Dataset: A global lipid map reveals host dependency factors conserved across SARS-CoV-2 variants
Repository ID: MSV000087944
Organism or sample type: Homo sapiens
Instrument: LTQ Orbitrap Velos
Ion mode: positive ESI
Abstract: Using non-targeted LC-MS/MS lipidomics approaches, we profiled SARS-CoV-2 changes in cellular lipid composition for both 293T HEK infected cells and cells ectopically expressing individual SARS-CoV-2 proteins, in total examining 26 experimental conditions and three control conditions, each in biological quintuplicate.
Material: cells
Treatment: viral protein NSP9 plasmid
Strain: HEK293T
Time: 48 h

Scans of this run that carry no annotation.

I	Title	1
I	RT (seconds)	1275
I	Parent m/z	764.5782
mass/charge	Relative intensity
361.272	9
378.273	100
387.315	51
404.344	40
623.651	6
663.444	5
721.533	4
746.579	22

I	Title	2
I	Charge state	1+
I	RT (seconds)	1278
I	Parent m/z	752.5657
mass/charge	Relative intensity
363.293	39
364.264	13
389.354	9
390.265	100
611.519	39
734.532	17

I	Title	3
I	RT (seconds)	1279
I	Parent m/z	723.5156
mass/charge	Relative intensity
120.967	13
133.087	10
146.982	51
184.074	46
185.078	8
186.079	14
306.762	6
433.374	6
552.329	5
577.517	19
599.505	44
603.535	85
607.406	6
608.397	21
625.517	100
664.461	7
702.975	5
719.198	9

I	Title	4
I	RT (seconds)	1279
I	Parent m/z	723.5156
mass/charge	Relative intensity
184.104	8
185.091	4
577.525	4
599.530	52
603.649	17
607.958	3
625.589	100
626.213	3
663.634	14
664.505	45
679.560	4
680.619	9
705.459	4
706.561	16

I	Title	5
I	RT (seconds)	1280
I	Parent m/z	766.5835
mass/charge	Relative intensity
120.967	34
145.998	4
146.982	7
164.009	100
388.294	4
441.239	7
603.537	59
625.519	91
707.501	14
723.496	40

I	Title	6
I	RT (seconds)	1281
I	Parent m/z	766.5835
mass/charge	Relative intensity
164.017	4
378.285	4
379.311	6
603.558	4
625.592	51
643.674	5
707.525	31
723.499	100
749.616	3

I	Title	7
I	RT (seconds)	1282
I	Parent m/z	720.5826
mass/charge	Relative intensity
184.074	100
185.077	24
186.078	11
720.582	5

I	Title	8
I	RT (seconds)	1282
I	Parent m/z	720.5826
mass/charge	Relative intensity
184.061	100
185.104	34
186.146	18
480.356	5

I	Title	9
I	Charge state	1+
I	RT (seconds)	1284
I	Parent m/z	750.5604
mass/charge	Relative intensity
184.086	100
185.071	25
359.305	12
364.369	23
390.329	10
488.499	5
603.765	6
607.357	9
610.449	9
625.656	12
626.554	13
627.565	8
632.005	5
652.521	5
663.552	50
706.576	24
707.631	29
729.140	13

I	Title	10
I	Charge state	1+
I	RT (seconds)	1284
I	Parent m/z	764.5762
mass/charge	Relative intensity
102.128	100
184.074	21
185.078	3
378.279	5
387.290	26

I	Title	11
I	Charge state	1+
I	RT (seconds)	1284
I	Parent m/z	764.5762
mass/charge	Relative intensity
184.070	9
359.346	4
361.402	3
378.297	100
387.393	53
404.340	7
406.467	9
623.576	10
639.752	6
640.653	7
662.501	3
663.574	16
746.740	15

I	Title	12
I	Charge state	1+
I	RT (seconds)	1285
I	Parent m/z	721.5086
mass/charge	Relative intensity
95.883	4
133.086	10
175.795	5
176.892	5
184.074	100
185.077	35
186.078	46
187.081	10
213.983	5
224.969	5
280.958	4
442.697	5
447.341	5
465.355	4
477.060	7
544.962	4
551.331	10
605.755	4

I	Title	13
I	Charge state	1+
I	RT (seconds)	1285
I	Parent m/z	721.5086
mass/charge	Relative intensity
184.154	63
185.071	23
186.144	20
265.250	6
317.287	5
468.047	5
480.348	3
481.536	6
555.520	4
568.565	8
581.669	3
598.696	9
603.726	10
617.694	3
661.523	7
663.530	100
679.733	10
705.401	82

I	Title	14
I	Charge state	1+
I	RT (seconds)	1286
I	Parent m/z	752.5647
mass/charge	Relative intensity
266.271	4
363.351	16
364.332	100
389.369	56
390.349	37
611.695	5
734.612	20

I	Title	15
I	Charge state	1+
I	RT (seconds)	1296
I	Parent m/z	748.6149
mass/charge	Relative intensity
184.047	85
185.049	22
186.060	7
386.312	8
483.353	4
607.534	14
625.618	6
705.511	100

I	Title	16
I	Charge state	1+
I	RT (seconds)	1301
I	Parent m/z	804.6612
mass/charge	Relative intensity
107.087	5
120.966	33
146.982	23
164.009	48
184.074	81
185.079	14
186.079	18
355.324	14
385.277	16
386.282	16
387.284	13
463.227	5
464.355	11
621.530	8
641.552	32
663.535	100
745.520	14
761.516	16

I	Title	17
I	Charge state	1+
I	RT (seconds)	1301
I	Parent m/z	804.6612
mass/charge	Relative intensity
184.061	6
386.332	14
387.409	10
390.322	7
418.371	34
419.312	39
420.317	18
464.378	12
605.603	21
619.666	26
663.640	100
744.794	16
745.561	74
746.637	10
761.495	92
762.452	5
786.716	10
804.673	22

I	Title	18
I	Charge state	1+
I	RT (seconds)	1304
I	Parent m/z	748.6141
mass/charge	Relative intensity
184.078	100
185.065	25
186.084	11

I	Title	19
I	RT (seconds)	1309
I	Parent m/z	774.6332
mass/charge	Relative intensity
184.034	100
184.985	16
186.007	6
633.507	4
731.481	21

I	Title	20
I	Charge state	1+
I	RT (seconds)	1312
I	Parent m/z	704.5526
mass/charge	Relative intensity
97.102	4
124.939	4
184.074	9
266.284	11
267.290	7
268.293	5
313.278	7
314.278	11
315.283	7
339.291	51
340.294	100
341.297	66
364.266	7
365.264	14
366.271	8
468.541	4
474.882	3

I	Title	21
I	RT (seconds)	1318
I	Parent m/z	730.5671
mass/charge	Relative intensity
339.351	17
340.364	27
341.337	16
390.324	69
391.338	100
392.313	64
711.779	3
712.624	30

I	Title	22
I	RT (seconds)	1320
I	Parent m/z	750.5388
mass/charge	Relative intensity
95.086	5
109.102	4
120.967	28
121.102	3
145.998	8
164.009	74
265.254	4
305.285	11
412.260	6
441.240	16
443.255	3
587.542	30
609.524	24
627.535	3
707.502	100
750.544	32

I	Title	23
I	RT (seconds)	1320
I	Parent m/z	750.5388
mass/charge	Relative intensity
163.949	4
412.274	12
441.249	3
459.251	4
587.612	5
609.547	8
627.601	5
707.455	90
708.063	100

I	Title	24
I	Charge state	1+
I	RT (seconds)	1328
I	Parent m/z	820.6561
mass/charge	Relative intensity
184.023	34
478.420	4
504.549	4
506.482	4
532.428	5
635.646	8
637.628	6
665.714	9
678.694	4
679.582	12
692.924	5
760.612	25
761.584	100
762.661	65
763.319	3
776.585	4
777.700	6
802.751	4

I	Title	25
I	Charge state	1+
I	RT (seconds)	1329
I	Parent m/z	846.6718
mass/charge	Relative intensity
184.137	33
506.551	4
578.365	5
661.643	32
684.800	6
705.663	6
785.791	5
786.659	14
788.617	100

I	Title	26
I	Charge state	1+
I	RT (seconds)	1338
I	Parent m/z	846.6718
mass/charge	Relative intensity
661.687	68
705.635	100
786.622	6
787.882	8
788.717	54

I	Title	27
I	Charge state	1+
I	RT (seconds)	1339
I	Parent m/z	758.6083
mass/charge	Relative intensity
184.006	100
504.345	6
617.540	45
698.548	23
699.522	8

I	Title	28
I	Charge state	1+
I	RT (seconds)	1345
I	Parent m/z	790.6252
mass/charge	Relative intensity
167.980	8
184.074	100
185.078	18
185.991	5
186.078	5
329.244	3
441.239	7
443.255	3
506.264	8
508.279	3
747.494	5

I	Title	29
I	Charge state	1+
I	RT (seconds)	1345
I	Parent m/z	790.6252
mass/charge	Relative intensity
167.931	4
184.010	100
185.017	23
185.989	6
441.250	16
443.212	5
484.286	4
506.275	49
507.309	4
508.262	11
534.323	4
746.500	10
747.541	21

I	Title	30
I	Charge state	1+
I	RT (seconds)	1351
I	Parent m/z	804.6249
mass/charge	Relative intensity
184.074	100
185.078	18
186.078	4
294.317	4
392.295	3
413.306	11
605.553	10
804.635	8
